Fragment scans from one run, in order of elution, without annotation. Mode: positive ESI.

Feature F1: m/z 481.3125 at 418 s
95.0891 19 / 155.0834 17 / 169.0617 19 / 173.1114 14 / 174.1201 15 / 177.1718 16 / 266.2543 14 / 306.2346 14 / 479.3324 16 / 481.3117 100

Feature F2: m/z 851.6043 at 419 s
184.0707 4 / 447.3168 2 / 535.3176 2 / 535.3748 2 / 548.3631 3 / 565.3870 2 / 621.4440 2 / 848.5536 3 / 849.5338 2 / 851.6057 100

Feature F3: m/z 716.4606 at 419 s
127.0802 5 / 245.1354 5 / 325.2682 10 / 419.2493 5 / 432.2591 6 / 445.2626 5 / 648.3461 5 / 713.4493 11 / 714.4640 8 / 716.4621 100

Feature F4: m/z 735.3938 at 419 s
109.0828 6 / 211.0935 6 / 309.1226 10 / 321.1601 6 / 391.2783 6 / 615.4484 17 / 615.4994 8 / 616.4475 11 / 733.4879 18 / 735.3964 100

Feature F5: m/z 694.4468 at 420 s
215.1487 3 / 347.2557 5 / 365.1344 5 / 381.2026 4 / 690.9094 4 / 691.3663 18 / 691.4629 17 / 692.3734 10 / 692.4519 9 / 694.4479 100

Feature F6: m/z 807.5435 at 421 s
111.0800 22 / 184.0707 77 / 497.2457 29 / 504.3196 27 / 803.5193 38 / 804.4873 26 / 804.5504 42 / 805.5161 61 / 805.5295 35 / 807.5443 100

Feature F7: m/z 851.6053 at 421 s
149.0991 2 / 255.2410 2 / 381.2087 2 / 431.2966 2 / 663.4257 2 / 848.5305 2 / 849.5286 3 / 849.5659 2 / 849.5877 2 / 851.6031 100

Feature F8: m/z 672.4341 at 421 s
139.1036 4 / 211.0928 5 / 347.2521 8 / 348.2621 5 / 361.1942 6 / 641.4333 5 / 651.4498 4 / 669.4257 6 / 670.4368 7 / 672.4327 100

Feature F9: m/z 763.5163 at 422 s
275.1438 8 / 337.0958 8 / 365.1376 7 / 423.2996 8 / 489.3163 7 / 705.4341 9 / 717.4946 7 / 759.5012 10 / 761.5029 8 / 763.5181 100

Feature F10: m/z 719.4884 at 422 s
241.1514 5 / 361.2354 4 / 393.2157 5 / 417.2311 5 / 463.2544 4 / 650.4136 7 / 651.4204 4 / 716.4632 4 / 717.4733 10 / 719.4898 100

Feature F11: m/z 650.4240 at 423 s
125.0959 3 / 318.2232 2 / 323.1408 2 / 335.2192 2 / 337.1049 4 / 347.2607 3 / 517.3154 3 / 647.4292 7 / 648.4191 7 / 650.4221 100

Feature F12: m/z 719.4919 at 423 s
184.0788 4 / 353.1841 6 / 417.2334 5 / 465.3263 6 / 515.3408 5 / 575.3740 4 / 650.4250 4 / 716.4852 5 / 717.4808 19 / 719.4896 100

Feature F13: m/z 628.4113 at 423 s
155.0985 5 / 191.9460 3 / 466.8417 3 / 485.2965 3 / 625.3785 4 / 625.4355 4 / 626.3874 4 / 626.4370 5 / 626.4548 3 / 628.4088 100

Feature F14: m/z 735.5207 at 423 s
331.1902 9 / 361.2303 8 / 701.4139 8 / 731.4819 9 / 732.4779 8 / 733.3965 8 / 733.4595 10 / 733.4741 17 / 733.5083 11 / 735.5225 100

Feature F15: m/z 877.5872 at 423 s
125.0062 4 / 267.1120 6 / 307.2555 4 / 353.2164 5 / 447.2956 5 / 559.3250 4 / 873.5690 4 / 875.5290 6 / 875.6363 5 / 877.5865 100

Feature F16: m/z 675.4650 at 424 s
157.1084 4 / 233.1113 3 / 280.1400 4 / 374.1982 4 / 641.4341 5 / 672.4346 5 / 672.9456 4 / 673.4487 6 / 673.4683 5 / 675.4650 100

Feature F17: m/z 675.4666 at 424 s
237.1394 3 / 347.2643 4 / 365.1252 3 / 419.2221 6 / 613.4341 3 / 619.3710 4 / 641.4380 5 / 671.4510 4 / 673.4563 9 / 675.4677 100

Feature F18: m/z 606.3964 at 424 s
283.2603 4 / 317.1704 3 / 545.4132 3 / 563.3333 3 / 581.3331 6 / 582.3438 4 / 589.4255 3 / 603.4183 8 / 604.4193 10 / 606.3964 100

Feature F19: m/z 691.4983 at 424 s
347.2368 6 / 359.2154 10 / 365.1384 6 / 493.3413 7 / 521.3750 7 / 563.3384 6 / 633.4774 6 / 689.4158 9 / 689.4771 17 / 691.4973 100

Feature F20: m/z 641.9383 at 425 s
297.1909 8 / 301.1980 7 / 606.3996 30 / 606.8989 26 / 607.3884 17 / 607.9094 9 / 639.4143 11 / 640.3602 8 / 640.4199 16 / 641.9379 100

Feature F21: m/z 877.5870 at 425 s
341.1839 16 / 421.2985 20 / 423.2365 17 / 479.3286 23 / 535.3420 21 / 559.4066 19 / 873.5799 24 / 875.5871 50 / 875.6359 33 / 877.5835 100

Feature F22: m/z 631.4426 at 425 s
249.1098 3 / 317.1759 5 / 389.2618 4 / 447.2835 4 / 505.3434 4 / 628.4048 25 / 628.9111 16 / 629.4087 12 / 629.9205 3 / 631.4407 100

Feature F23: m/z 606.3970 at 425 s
283.2620 5 / 325.1976 3 / 365.1353 3 / 543.3851 3 / 565.2596 2 / 590.4473 2 / 603.4426 11 / 604.3248 2 / 604.4169 6 / 606.3957 100

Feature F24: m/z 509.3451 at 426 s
123.1214 14 / 197.0795 23 / 198.0845 11 / 253.1032 14 / 313.2770 20 / 314.2819 16 / 363.2554 13 / 462.3459 15 / 507.3570 13 / 509.3451 100

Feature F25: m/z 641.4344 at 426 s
345.1993 6 / 437.3355 11 / 606.3936 15 / 606.9002 16 / 607.3932 7 / 607.3998 13 / 638.4481 7 / 639.4113 10 / 639.4573 16 / 641.4350 100

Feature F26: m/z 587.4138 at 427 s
191.1094 4 / 261.1419 6 / 331.1709 9 / 349.2786 3 / 431.3152 3 / 584.3884 40 / 584.8820 27 / 585.3876 27 / 585.8893 5 / 587.4132 100

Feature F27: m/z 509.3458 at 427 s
133.1001 15 / 165.0322 15 / 189.1275 12 / 189.1639 14 / 197.0800 22 / 314.2743 17 / 357.1753 12 / 441.2230 13 / 507.3353 23 / 509.3458 100

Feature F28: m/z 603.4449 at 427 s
234.1112 5 / 292.1530 5 / 305.1817 6 / 317.1698 4 / 322.2478 5 / 535.3328 7 / 542.3349 6 / 601.4026 7 / 601.4409 6 / 603.4440 100

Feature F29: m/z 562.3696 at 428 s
207.1339 2 / 233.1100 2 / 253.1003 4 / 283.2665 2 / 291.1883 2 / 558.8526 2 / 559.4178 15 / 559.5109 2 / 560.4197 10 / 562.3699 100

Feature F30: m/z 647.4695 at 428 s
145.1006 16 / 169.0465 16 / 217.1954 24 / 253.1113 16 / 267.1557 23 / 337.1662 15 / 563.4666 16 / 621.4407 16 / 645.4308 47 / 647.4696 100

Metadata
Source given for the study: Homo sapiens
Mass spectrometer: maXis
Study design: Swab samples were collected from a laptop surface and analysed by LC-MS/MS to profile surface chemistry.
Preparation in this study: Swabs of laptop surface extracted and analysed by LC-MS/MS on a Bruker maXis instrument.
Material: laptop surface swab
Setting: laptop surface
Project: laptop v3
